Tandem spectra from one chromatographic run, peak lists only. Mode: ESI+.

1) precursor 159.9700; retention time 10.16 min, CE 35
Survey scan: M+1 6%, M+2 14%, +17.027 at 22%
DOMINANT: m/z 44.0210	49.2386	50.7256	59.4088	73.3949	101.0562	105.0320

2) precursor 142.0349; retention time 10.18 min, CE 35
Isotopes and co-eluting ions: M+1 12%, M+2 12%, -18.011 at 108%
DOMINANT: m/z 59.9300
MAJOR: m/z 44.0493
MINOR: m/z 45.9675	59.9644	100.9564	118.9668	119.0186

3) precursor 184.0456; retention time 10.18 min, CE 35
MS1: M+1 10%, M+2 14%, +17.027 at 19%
DOMINANT: m/z 101.0079	119.0185
MAJOR: m/z 60.9575
MINOR: m/z 54.9172	65.0199	86.0958	102.0087

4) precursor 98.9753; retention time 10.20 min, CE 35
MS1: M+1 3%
DOMINANT: m/z 43.0177	56.9645
MAJOR: m/z 54.0336	55.0539	71.0602	81.0445	82.0649

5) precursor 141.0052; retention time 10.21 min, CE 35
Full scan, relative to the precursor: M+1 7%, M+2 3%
DOMINANT: m/z 50.7256	56.9645	57.9346
MAJOR: m/z 42.7250	48.3817	49.8902	52.2755	53.2330	53.6192	63.2673	67.3407	69.8652	80.4988	84.2388	89.7209	108.7200	122.1749

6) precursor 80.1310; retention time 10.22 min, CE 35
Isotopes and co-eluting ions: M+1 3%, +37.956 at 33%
DOMINANT: m/z 62.0884
MAJOR: m/z 44.0462	60.0743
MINOR: m/z 42.0416	48.0744	49.9914	51.0093	53.0384	54.9543	61.0916

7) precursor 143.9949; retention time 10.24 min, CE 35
DOMINANT: m/z 43.0176	52.9043	60.9576	81.0697	98.0960	99.1128

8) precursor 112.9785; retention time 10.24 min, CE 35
DOMINANT: m/z 41.0385	44.0493
MAJOR: m/z 43.0177	84.8698	95.0601

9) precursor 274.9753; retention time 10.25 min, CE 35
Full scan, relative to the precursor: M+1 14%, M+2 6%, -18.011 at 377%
DOMINANT: m/z 88.0756	98.9751	106.0861	174.8562
MAJOR: m/z 72.0033	107.0614	111.0797

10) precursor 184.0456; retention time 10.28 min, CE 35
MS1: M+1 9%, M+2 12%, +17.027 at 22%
DOMINANT: m/z 60.9575	101.0080	119.0184
MAJOR: m/z 59.9300	79.9573	101.9711	102.0087	175.9308
MINOR: m/z 61.9601	101.0117

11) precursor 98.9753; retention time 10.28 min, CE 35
DOMINANT: m/z 43.0177	56.9645
MAJOR: m/z 42.0336	54.0336

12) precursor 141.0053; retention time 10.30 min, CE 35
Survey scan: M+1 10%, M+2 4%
DOMINANT: m/z 43.0177	44.6238	49.1084	50.7252	56.9647	99.9785	117.3236
MAJOR: m/z 47.7852	60.5175	69.2347	95.1357	116.4780

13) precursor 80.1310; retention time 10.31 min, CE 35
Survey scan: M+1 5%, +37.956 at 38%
DOMINANT: m/z 62.0884
MAJOR: m/z 44.0462	60.0743
MINOR: m/z 52.0597	54.9629	58.0854

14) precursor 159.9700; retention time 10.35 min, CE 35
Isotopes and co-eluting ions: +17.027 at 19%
DOMINANT: m/z 149.6115	149.6222	149.6354
MAJOR: m/z 42.7378	45.7905	47.2202	48.1529	73.8967	78.1411	106.9680	107.3045	107.6964	117.7474	138.3043	149.5994	149.6467	156.5903	156.8978

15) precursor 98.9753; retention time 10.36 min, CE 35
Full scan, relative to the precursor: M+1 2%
DOMINANT: m/z 43.0177	56.9645
MAJOR: m/z 42.0337	55.0540	69.0876	71.0602

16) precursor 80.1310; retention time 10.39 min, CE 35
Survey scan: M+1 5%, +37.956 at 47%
DOMINANT: m/z 62.0884
MAJOR: m/z 44.0462	60.0743
MINOR: m/z 42.0417	45.9345	61.0917

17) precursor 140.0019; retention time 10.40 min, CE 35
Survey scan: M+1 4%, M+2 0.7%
DOMINANT: m/z 45.7551	46.1038	47.2460	49.7725	56.9646	70.9243	77.7635	96.3627	98.8129	100.5754	114.8140	123.0549

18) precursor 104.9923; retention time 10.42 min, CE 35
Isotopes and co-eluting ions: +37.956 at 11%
DOMINANT: m/z 60.0806	77.0384	95.0487
MAJOR: m/z 44.0493	45.0333	58.0649	60.9728	89.9515	97.0521

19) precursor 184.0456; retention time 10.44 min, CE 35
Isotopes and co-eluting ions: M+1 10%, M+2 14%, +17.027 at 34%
DOMINANT: m/z 119.0185
MAJOR: m/z 60.9574	101.0082	102.0086	143.0356

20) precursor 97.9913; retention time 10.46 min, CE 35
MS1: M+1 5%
DOMINANT: m/z 56.0494	56.9645
MAJOR: m/z 42.0337	70.0650

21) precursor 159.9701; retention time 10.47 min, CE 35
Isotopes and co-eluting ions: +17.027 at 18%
DOMINANT: m/z 48.3956	49.1922	50.7254	52.8842	54.1467	65.8269	66.1695	67.9846	72.0805	73.3323	73.5122	94.3129	102.3645	104.4611	106.5669	110.2633	134.2259	135.2543	141.8340

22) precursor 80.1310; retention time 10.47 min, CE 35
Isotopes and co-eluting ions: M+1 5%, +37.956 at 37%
DOMINANT: m/z 62.0884
MAJOR: m/z 44.0462	60.0743
MINOR: m/z 42.0416

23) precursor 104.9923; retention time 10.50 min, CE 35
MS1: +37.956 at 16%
DOMINANT: m/z 60.0806	77.0384	95.0486
MAJOR: m/z 45.0333	51.0650	58.0650

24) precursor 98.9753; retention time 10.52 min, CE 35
DOMINANT: m/z 43.0177	56.9646
MAJOR: m/z 42.0337	56.0492	57.0081	71.0486	71.0600

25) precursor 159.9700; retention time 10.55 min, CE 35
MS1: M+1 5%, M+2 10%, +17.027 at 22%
DOMINANT: m/z 72.0806	102.0971
MAJOR: m/z 50.9057	51.0084

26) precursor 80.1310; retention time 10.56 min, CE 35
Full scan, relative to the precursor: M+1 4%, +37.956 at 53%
DOMINANT: m/z 62.0884
MAJOR: m/z 44.0462	60.0743
MINOR: m/z 42.0416	52.9660

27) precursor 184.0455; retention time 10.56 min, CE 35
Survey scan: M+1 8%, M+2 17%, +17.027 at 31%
DOMINANT: m/z 101.0080	119.0187
MAJOR: m/z 51.0550	60.9303	60.9573	67.9387	141.9504	166.0998

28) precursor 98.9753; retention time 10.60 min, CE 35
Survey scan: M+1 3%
DOMINANT: m/z 42.0337	43.0176	56.9646
MAJOR: m/z 55.0177	55.0540	71.0602	74.9361	81.0444

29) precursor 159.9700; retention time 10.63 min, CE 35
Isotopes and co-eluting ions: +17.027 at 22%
DOMINANT: m/z 54.9176	72.0805	88.0751	92.9722	138.0506

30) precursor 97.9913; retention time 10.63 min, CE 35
DOMINANT: m/z 41.0384	42.0337	56.0493	56.9645
MAJOR: m/z 55.0541	66.0416	70.0649

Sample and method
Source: Homo sapiens
Mass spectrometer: Thermo Orbitrap Fusion Lumos Tribrid
Study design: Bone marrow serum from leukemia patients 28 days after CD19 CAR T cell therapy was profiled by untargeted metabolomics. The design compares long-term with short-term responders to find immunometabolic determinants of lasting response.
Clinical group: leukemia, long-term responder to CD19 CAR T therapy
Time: day 28 after CAR T infusion
Material: bone marrow serum
Treatment: CD19 CAR T cell therapy
Method: HILIC positive
Data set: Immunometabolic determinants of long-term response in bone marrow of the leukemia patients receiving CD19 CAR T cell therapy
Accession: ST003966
